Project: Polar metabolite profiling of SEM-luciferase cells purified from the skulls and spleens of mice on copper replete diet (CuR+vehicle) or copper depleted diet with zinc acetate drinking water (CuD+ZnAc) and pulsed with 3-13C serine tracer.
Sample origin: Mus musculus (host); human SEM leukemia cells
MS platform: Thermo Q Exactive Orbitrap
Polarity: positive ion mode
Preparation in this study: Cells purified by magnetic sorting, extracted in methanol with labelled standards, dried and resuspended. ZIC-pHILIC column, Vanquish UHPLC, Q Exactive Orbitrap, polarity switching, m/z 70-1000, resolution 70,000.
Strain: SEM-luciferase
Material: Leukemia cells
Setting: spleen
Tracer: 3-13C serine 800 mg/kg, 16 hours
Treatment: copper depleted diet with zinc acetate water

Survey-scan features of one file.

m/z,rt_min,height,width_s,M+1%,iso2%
74.096,0.07,2.5e7,8,-,-
74.096,0.21,1.8e7,7,-,-
74.096,0.27,2.3e7,19,-,-
71.938,0.35,7.9e5,7,-,-
71.939,0.39,1.2e6,25,-,-
74.096,0.48,1.9e7,8,-,-
124.086,0.50,2.5e6,5,-,-
71.939,0.50,1.3e6,54,-,-
74.096,0.58,1.5e7,5,-,-
124.086,0.76,5.7e6,5,-,-
85.076,0.76,1.0e6,5,-,-
98.071,0.76,7.5e5,5,-,-
71.938,0.82,1.0e6,28,-,-
74.096,0.86,1.5e7,5,-,-
74.096,1.11,1.4e7,8,-,-
85.076,1.11,1.1e6,7,-,-
87.091,1.11,6.1e5,7,-,-
124.086,1.13,7.6e6,5,6,-
98.071,1.13,1.1e6,7,-,-
124.086,1.26,5.4e6,5,-,-
144.927,1.30,2.6e6,88,-,-
71.939,1.32,1.1e6,13,-,-
128.953,1.46,4.8e6,88,-,-
124.086,1.54,7.9e6,6,-,-
98.071,1.54,7.5e5,9,-,-
74.096,1.58,1.1e7,12,-,-
85.076,1.63,1.3e6,5,-,-
812.513,1.65,1.7e6,14,48,-
790.529,1.65,1.2e6,10,49,-
73.076,1.65,1.1e6,9,-,-
836.514,1.65,9.3e5,14,63,-
909.518,1.65,8.0e5,14,60,-
904.563,1.67,3.1e6,15,57,22
788.515,1.67,1.5e6,15,49,-
627.501,1.67,1.2e6,14,46,-
810.496,1.69,6.7e5,15,47,-
902.547,1.69,6.3e5,14,53,-
748.494,1.73,7.2e5,26,57,-
902.367,1.73,6.7e5,10,54,-
786.568,1.75,1.4e7,21,45,27
766.505,1.75,3.3e6,26,60,-
724.494,1.75,2.2e6,24,41,-
752.526,1.75,2.2e6,24,52,19
834.569,1.75,1.8e6,15,50,-
744.520,1.75,1.5e6,28,57,-
750.511,1.75,1.5e6,26,53,-
796.589,1.75,1.4e6,22,56,21
764.489,1.75,1.2e6,22,51,-
836.586,1.75,1.1e6,23,48,-
830.538,1.75,1.0e6,23,58,-
792.522,1.75,7.2e5,28,61,-
726.507,1.75,7.1e5,22,42,-
674.254,1.75,6.5e5,10,-,-
760.553,1.77,2.3e7,21,48,15
758.537,1.77,1.8e7,21,49,-
782.537,1.77,1.4e7,22,51,-
784.552,1.77,1.3e7,21,48,-
810.569,1.77,8.7e6,21,51,27
808.553,1.77,6.8e6,22,52,-
732.520,1.77,5.3e6,21,46,-
468.945,1.77,4.9e6,32,-,-
746.572,1.77,4.2e6,21,46,15
473.980,1.77,3.4e6,24,20,12
768.558,1.77,3.4e6,21,53,-
768.521,1.77,3.3e6,29,52,21
770.573,1.77,2.5e6,21,45,-
794.573,1.77,2.4e6,21,51,-
740.489,1.77,2.4e6,24,57,-
462.940,1.77,1.6e6,24,20,-
832.553,1.77,1.4e6,20,54,-
892.950,1.77,1.3e6,25,-,-
742.504,1.77,1.3e6,26,56,-
718.541,1.77,9.7e5,20,51,-
811.633,1.77,9.2e5,22,64,-
557.161,1.77,8.3e5,25,37,-
502.011,1.77,8.1e5,24,-,-
730.505,1.77,7.6e5,22,51,-
84.509,1.77,7.0e5,21,-,-
716.489,1.77,6.1e5,24,58,-
442.011,1.79,7.7e6,20,18,9
734.536,1.79,6.9e6,21,44,13
446.967,1.79,4.4e6,24,18,-
744.557,1.79,3.6e6,21,47,-
756.522,1.79,3.3e6,23,48,-
870.967,1.79,2.5e6,22,47,24
780.521,1.79,1.6e6,23,54,-
772.588,1.79,1.4e6,22,53,15
706.505,1.79,9.0e5,18,49,-
718.504,1.79,7.3e5,25,43,-
124.086,1.81,1.3e7,5,-,-
356.226,1.81,4.9e6,13,19,-
703.541,1.81,4.9e6,21,45,19
806.537,1.81,4.1e6,22,57,-
720.556,1.81,2.2e6,20,46,16
239.123,1.81,1.5e6,26,-,-
813.652,1.81,1.3e6,25,54,-
369.219,1.81,1.1e6,11,-,-
340.232,1.81,1.0e6,14,-,-
746.534,1.81,8.5e5,26,53,21
528.377,1.81,7.2e5,20,-,-
393.266,1.83,1.4e7,25,22,-
421.294,1.83,9.8e6,21,24,-
449.323,1.83,7.1e6,21,30,-
376.240,1.83,7.0e6,25,23,4
311.173,1.83,6.2e6,17,19,-
434.287,1.83,2.7e6,25,-,-
312.314,1.83,1.0e6,23,-,-
352.144,1.83,7.1e5,13,-,-
352.289,1.84,7.2e5,25,-,-
505.381,1.84,6.1e5,25,-,-
112.086,1.86,1.4e6,5,-,-
440.333,1.86,9.2e5,24,27,-
477.351,1.88,1.2e6,21,-,-
484.355,1.88,8.2e5,22,-,-
380.172,1.88,7.7e5,11,-,-
435.291,1.88,7.4e5,21,-,-
308.268,1.88,6.8e5,26,-,-
420.309,1.90,8.9e5,41,-,-
291.243,1.90,6.9e5,25,-,-
508.934,1.90,6.7e5,31,-,-
628.349,1.92,6.3e5,21,-,-
470.039,1.98,2.6e6,14,22,-
524.338,1.98,1.1e6,23,38,-
522.322,1.98,8.0e5,21,-,-
652.377,1.98,7.0e5,20,-,-
350.289,1.98,6.4e5,29,-,-
358.185,2.00,4.5e6,23,22,-
264.071,2.00,2.8e6,17,15,30
496.310,2.00,1.6e6,20,30,-
484.919,2.00,1.4e6,32,-,-
564.325,2.00,1.1e6,18,28,-
608.351,2.00,1.0e6,20,26,-
469.949,2.00,9.1e5,31,-,-
315.111,2.00,9.1e5,21,-,-
396.310,2.00,8.4e5,25,-,-
604.319,2.00,7.9e5,20,-,-
321.228,2.00,7.5e5,26,-,-
648.346,2.00,7.2e5,18,-,-
355.998,2.00,6.4e5,15,-,-
459.042,2.02,3.1e6,15,23,-
360.164,2.02,2.1e6,24,-,-
520.299,2.02,1.4e6,21,-,-
366.281,2.02,8.3e5,29,-,-
332.135,2.02,8.0e5,22,-,-
336.297,2.02,7.6e5,25,-,-
226.177,2.04,1.0e7,22,14,-
244.185,2.04,7.3e6,22,14,-
289.239,2.04,2.7e6,21,21,-
98.071,2.06,1.8e6,12,-,-
112.086,2.06,1.7e6,8,-,-
302.232,2.06,1.5e6,24,-,-
400.320,2.06,1.4e6,22,-,-
126.102,2.06,8.8e5,8,-,-
128.118,2.06,7.1e5,6,-,-
87.091,2.06,6.9e5,8,-,-
124.086,2.07,1.3e7,6,8,-
212.163,2.09,1.7e6,20,15,-
149.059,2.11,3.9e6,23,11,-
85.076,2.11,1.8e6,9,-,-
163.075,2.11,1.2e6,23,-,-
230.170,2.11,1.0e6,16,-,-
74.096,2.15,8.2e6,28,-,-
372.292,2.15,2.3e6,22,-,-
343.279,2.15,1.5e6,18,22,-
266.165,2.15,1.2e6,20,-,-
309.215,2.15,8.8e5,25,-,-
370.276,2.15,8.0e5,21,-,-
209.152,2.15,7.7e5,45,-,-
445.026,2.15,7.6e5,10,-,-
560.294,2.15,6.7e5,22,-,-
238.095,2.17,2.7e6,18,17,32
251.179,2.17,2.1e6,22,15,-
222.028,2.17,1.7e6,10,-,-
388.235,2.17,1.7e6,18,17,-
432.255,2.17,1.6e6,18,24,-
476.277,2.17,1.4e6,22,21,-
344.263,2.17,1.2e6,17,19,-
198.148,2.17,1.1e6,16,-,-
216.193,2.17,7.5e5,20,-,-
237.165,2.17,7.2e5,17,-,-
118.065,2.17,6.2e5,47,-,-
344.212,2.19,1.6e6,16,-,-
198.184,2.19,9.4e5,30,-,-
193.143,2.19,6.8e5,18,-,-
300.190,2.21,1.3e6,20,-,-
283.165,2.21,9.3e5,20,-,-
163.132,2.23,6.1e5,18,-,-
112.086,2.25,3.8e6,5,-,-
73.076,2.25,3.6e6,5,-,-
98.071,2.25,1.8e6,5,-,-
140.081,2.25,1.4e6,5,-,-
97.076,2.25,1.4e6,6,-,-
101.071,2.25,1.4e6,5,-,-
137.082,2.25,1.3e6,5,-,-
154.097,2.25,1.0e6,6,-,-
136.086,2.25,8.7e5,8,-,-
122.071,2.25,8.1e5,9,-,-
163.097,2.25,6.5e5,3,-,-
179.092,2.25,6.1e5,5,-,-
165.113,2.25,6.0e5,12,-,-
124.086,2.27,7.6e6,5,-,-
239.062,2.27,6.9e6,14,10,-
284.197,2.27,6.7e5,21,-,-
195.076,2.29,6.7e5,16,-,-
239.144,2.31,3.8e6,20,11,-
431.011,2.31,1.2e6,16,20,-
283.020,2.31,7.5e5,13,-,-
358.351,2.31,6.3e5,63,-,-
288.207,2.32,2.6e6,21,-,-
256.169,2.32,9.0e5,21,-,-
208.014,2.32,6.8e5,13,-,-
192.159,2.36,9.8e6,18,9,-
195.122,2.38,8.6e6,20,9,-
240.176,2.38,1.5e6,20,-,-
114.091,2.44,2.5e6,18,7,-
260.178,2.46,3.5e6,22,13,-
121.075,2.46,1.8e6,14,-,-
167.081,2.48,7.4e6,17,9,2
149.070,2.48,1.2e6,16,-,-
284.925,2.50,1.2e6,31,-,-
475.045,2.50,6.1e5,18,-,-
74.096,2.52,6.5e6,15,-,-
268.952,2.52,4.2e6,32,9,-
416.998,2.52,2.2e6,22,18,-
170.117,2.52,6.9e5,29,-,-
138.091,2.54,2.0e6,13,8,-
168.122,2.55,1.4e6,12,-,-
85.076,2.55,7.3e5,7,-,-
151.096,2.57,4.8e6,13,7,-
196.154,2.57,7.5e5,12,-,-
124.086,2.59,8.3e6,7,6,-
221.107,2.71,1.9e6,20,13,-
155.081,2.75,7.9e5,15,-,-
472.886,2.77,2.4e6,14,15,15
488.859,2.77,7.1e5,14,-,-
124.086,2.79,1.2e7,3,-,-
123.055,2.82,1.4e6,11,-,-
900.832,2.82,1.1e6,11,41,32
498.849,2.82,1.1e6,24,19,27
102.054,2.84,1.6e6,10,-,-
910.822,2.84,7.5e5,14,42,43
85.076,2.84,6.9e5,5,-,-
878.849,2.86,5.4e6,13,34,32
473.980,2.86,4.7e6,25,18,14
457.278,2.86,1.0e6,120,22,-
894.823,2.86,9.1e5,11,36,38
905.866,2.86,7.6e5,15,38,34
279.049,2.86,6.6e5,11,-,-
467.881,2.88,2.7e6,17,-,-
440.918,2.88,2.0e6,24,13,-
873.893,2.90,5.2e6,14,37,36
868.859,2.92,1.4e6,11,40,32
166.097,2.92,9.9e5,20,-,-
450.907,2.94,3.9e7,16,16,12
466.878,2.94,1.7e7,16,-,-
477.921,2.94,1.0e7,32,16,18
846.876,2.94,4.5e6,15,37,24
468.874,2.94,3.0e6,18,17,11
482.876,2.94,2.7e6,20,18,21
73.076,2.94,2.3e6,5,-,-
836.886,2.94,1.8e6,10,38,23
112.086,2.94,1.4e6,5,-,-
202.179,2.94,1.3e6,16,-,-
140.081,2.94,7.9e5,5,-,-
137.082,2.94,7.5e5,14,-,-
97.076,2.94,7.1e5,5,-,-
852.860,2.94,6.6e5,10,-,-
445.952,2.96,2.0e8,39,17,12
232.150,2.96,5.0e6,14,11,-
410.918,2.96,3.2e6,38,-,-
442.012,2.96,1.4e6,33,19,-
449.943,2.96,1.0e6,31,18,-
844.407,2.96,8.9e5,32,54,-
98.071,3.00,8.1e5,13,-,-
185.091,3.05,1.4e7,17,9,-
814.902,3.09,1.3e7,60,36,24
225.066,3.09,2.1e6,5,-,-
841.920,3.09,2.0e6,33,40,27
255.037,3.09,1.9e6,5,-,-
73.076,3.09,1.7e6,10,-,-
112.086,3.09,1.4e6,6,-,-
241.059,3.09,1.3e6,5,-,-
122.071,3.09,8.8e5,10,-,-
830.876,3.09,8.0e5,37,41,30
140.081,3.09,7.9e5,8,-,-
491.954,3.11,7.2e5,93,-,-
445.920,3.13,1.2e6,39,-,-
434.910,3.15,3.0e6,44,16,15
101.070,3.15,1.6e6,17,-,-
445.978,3.15,7.9e5,34,-,-
647.424,3.17,2.3e7,67,45,11
418.938,3.17,1.0e7,59,16,10
257.070,3.17,9.0e6,40,10,-
71.939,3.17,7.2e5,67,-,-
113.070,3.23,1.6e6,15,-,-
131.033,3.30,6.3e5,11,-,-
118.086,3.34,3.3e6,6,-,-
343.097,3.44,1.0e6,32,22,-
118.086,3.47,3.1e6,30,-,-
218.135,3.49,3.4e6,20,-,-
180.086,3.49,2.3e6,25,7,-
255.037,3.49,1.2e6,6,-,-
124.086,3.51,4.0e6,5,-,-
220.115,3.51,1.0e6,53,-,-
102.127,3.63,2.0e6,8,-,-
150.112,3.63,1.2e6,29,-,-
143.081,3.65,2.0e6,17,9,-
413.961,3.70,9.4e5,28,-,-
114.066,3.74,2.5e6,7,-,-
102.127,3.74,2.1e6,16,-,-
120.080,3.76,3.2e6,13,-,-
117.084,3.78,6.7e6,15,-,-
166.085,3.78,5.2e6,28,12,-
175.109,3.78,2.1e6,25,-,-
129.104,3.82,1.0e7,29,-,-
289.045,3.88,2.4e7,22,12,2
176.113,3.88,2.3e7,29,-,-
338.327,3.88,8.5e6,85,26,-
120.080,3.88,3.2e6,17,10,-
172.106,3.88,2.1e6,28,-,-
126.100,3.88,1.2e6,28,-,-
128.101,3.88,9.7e5,28,-,-
255.037,3.91,7.1e5,8,-,-
144.981,3.95,1.6e6,68,-,-
812.946,3.97,2.1e6,87,-,-
124.086,3.99,7.3e6,3,-,-
102.127,3.99,1.9e6,12,-,-
139.118,4.05,3.6e6,6,-,-
131.162,4.07,9.3e5,115,-,-
120.065,4.13,1.1e6,9,-,-
148.060,4.14,2.6e6,61,-,-
809.946,4.18,2.8e7,86,-,-
144.981,4.18,1.8e6,9,-,-
144.174,4.18,1.3e6,9,11,-
89.997,4.18,9.2e5,80,-,-
89.995,4.18,7.7e5,80,-,-
813.944,4.18,7.0e5,87,-,-
92.110,4.26,1.5e6,12,-,-
413.983,4.32,1.5e8,86,16,8
810.949,4.32,1.0e7,86,65,-
378.949,4.32,2.1e6,76,-,-
204.121,4.34,2.0e7,25,10,1
173.091,4.34,1.4e6,22,9,-
202.070,4.37,1.0e6,22,10,-
129.104,4.39,1.3e6,20,-,-
146.980,4.39,9.2e5,57,-,-
144.981,4.53,2.6e6,17,-,-
102.127,4.53,2.1e6,29,-,-
192.086,4.53,1.5e6,24,-,-
124.086,4.59,4.6e6,5,-,-
146.980,4.61,1.1e6,81,-,-
301.037,4.62,3.4e6,18,11,5
144.981,4.62,2.5e6,13,-,-
337.017,4.62,1.2e6,25,17,14
255.037,4.62,8.2e5,9,-,-
132.101,4.64,4.3e6,41,6,-
92.110,4.64,3.9e6,23,-,-
120.065,4.64,1.8e6,14,-,-
86.096,4.64,1.1e6,40,-,-
139.118,4.66,2.3e7,36,-,-
248.143,4.66,1.3e6,22,13,-
138.115,4.66,1.1e6,35,-,-
245.059,4.68,1.8e6,23,-,-
118.086,4.76,8.0e7,18,6,-
263.068,4.76,3.9e6,24,-,-
124.086,4.78,2.8e6,5,-,-
450.907,4.82,1.9e6,31,-,-
844.407,4.82,6.8e5,84,-,-
466.878,4.85,6.0e5,31,22,-
112.086,4.87,7.3e5,6,-,-
88.075,4.95,1.9e6,16,-,-
199.107,4.95,1.4e6,22,-,-
205.095,4.95,1.3e6,22,-,-
150.058,4.97,2.7e6,14,-,-
188.070,4.97,1.6e6,22,12,-
216.131,4.97,1.5e6,21,-,-
158.067,4.97,8.6e5,21,-,-
156.071,5.03,1.8e7,23,-,-
138.048,5.03,6.1e6,21,-,-
155.068,5.03,8.5e5,21,-,-
109.063,5.03,7.9e5,22,-,-
203.102,5.10,1.7e6,29,10,-
185.091,5.18,9.2e6,7,9,-
221.110,5.18,1.0e6,8,-,-
102.055,5.22,1.8e7,5,-,-
102.055,5.26,2.4e7,7,-,-
516.004,5.26,1.1e6,30,-,-
120.065,5.33,2.7e7,43,5,-
130.158,5.35,2.4e7,27,9,-
143.081,5.35,1.0e6,31,9,-
84.044,5.35,7.6e5,40,-,-
102.055,5.43,2.7e7,13,4,-
192.049,5.47,1.2e6,22,8,-
349.071,5.66,1.6e6,6,-,-
233.072,5.66,1.2e6,22,-,-
332.047,5.66,1.0e6,7,-,-
347.056,5.66,7.8e5,7,-,-
275.080,5.66,7.1e5,9,-,-
178.122,5.76,1.9e6,64,-,-
124.100,5.82,4.2e6,24,-,-
